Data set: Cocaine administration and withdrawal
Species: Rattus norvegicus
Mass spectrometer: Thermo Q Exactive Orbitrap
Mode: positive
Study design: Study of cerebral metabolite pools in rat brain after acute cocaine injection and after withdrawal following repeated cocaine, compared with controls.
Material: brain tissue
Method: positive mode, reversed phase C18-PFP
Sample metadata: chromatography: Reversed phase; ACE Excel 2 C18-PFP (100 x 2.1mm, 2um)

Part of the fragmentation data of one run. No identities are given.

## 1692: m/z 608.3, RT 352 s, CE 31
592.6[3] 591.1[100] 590.2[28] 589.1[4] 576.3[6] 575.2[19] 559.4[12] 558.5[3] 548.3[2] 547.2[4] 325.2[7]

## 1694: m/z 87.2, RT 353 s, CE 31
69.2[65] 59.2[3] 57.2[7] 55.1[100]

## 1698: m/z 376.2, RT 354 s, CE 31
359.0[100]

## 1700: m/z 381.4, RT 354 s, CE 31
364.3[36] 363.2[100] 351.0[7] 350.3[40] 349.2[61] 348.4[22] 347.4[6] 345.3[35] 340.3[11] 339.1[32] 337.1[9] 335.1[88] 331.6[17] 325.5[9] 321.5[11] 308.9[3] 306.8[14] 305.0[20] 295.2[7] 285.5[8] 268.5[6] 266.2[5] 265.2[12] 263.3[45] 261.6[19] 258.3[9] 237.3[13] 230.0[22] 225.1[20] 211.1[6] 194.3[5] 193.2[4] 185.1[12] 167.2[30] 149.3[26] 139.0[10]

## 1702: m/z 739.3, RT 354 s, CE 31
721.9[13] 721.1[58] 720.3[25] 719.4[19] 709.8[6] 708.9[7] 707.7[13] 706.7[19] 705.5[11] 703.5[9] 702.7[8] 696.4[34] 695.4[100] 693.3[8] 689.2[8] 682.3[8] 678.7[8] 677.8[11] 676.7[6] 671.6[9] 627.3[6] 624.9[6] 610.8[7] 598.4[6] 597.5[19] 577.2[13] 576.2[6] 505.2[5] 504.5[9] 432.9[19] 431.7[11] 429.4[8] 360.9[16] 347.3[10] 345.2[7] 289.1[42]

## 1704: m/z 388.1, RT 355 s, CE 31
378.3[7] 377.0[7] 372.9[11] 371.2[100] 370.4[18] 369.3[27] 368.5[11] 361.0[15] 360.0[7] 359.1[53] 357.3[24] 356.2[44] 355.1[62] 353.2[9] 345.2[28] 343.1[15] 342.2[12] 341.3[31] 339.2[11] 331.2[6] 330.2[6] 328.0[15] 327.0[50] 321.2[5] 311.3[7] 307.3[8] 306.2[5] 299.2[8] 297.3[9] 296.4[15] 289.4[6] 267.1[6] 255.2[9] 254.0[10] 208.0[9] 171.6[6]

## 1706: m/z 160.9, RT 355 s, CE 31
143.0[5] 142.0[3] 129.1[100] 128.3[6] 117.1[2]

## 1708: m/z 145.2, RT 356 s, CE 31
127.1[52] 103.0[5] 99.2[3] 86.1[6] 85.1[100]

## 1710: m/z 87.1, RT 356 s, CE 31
69.2[52] 57.2[6] 55.1[100]

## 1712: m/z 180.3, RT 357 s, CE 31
164.3[2] 163.1[44] 162.2[17] 161.1[5] 153.1[3] 152.1[5] 151.1[10] 149.1[5] 148.1[3] 145.0[3] 138.2[13] 137.2[3] 135.2[22] 134.1[100] 133.1[71] 132.1[5] 116.1[13]

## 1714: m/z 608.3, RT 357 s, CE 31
591.1[100] 589.6[5] 575.5[3] 559.5[7]

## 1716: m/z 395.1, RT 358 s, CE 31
264.8[19] 264.1[4] 153.1[100]
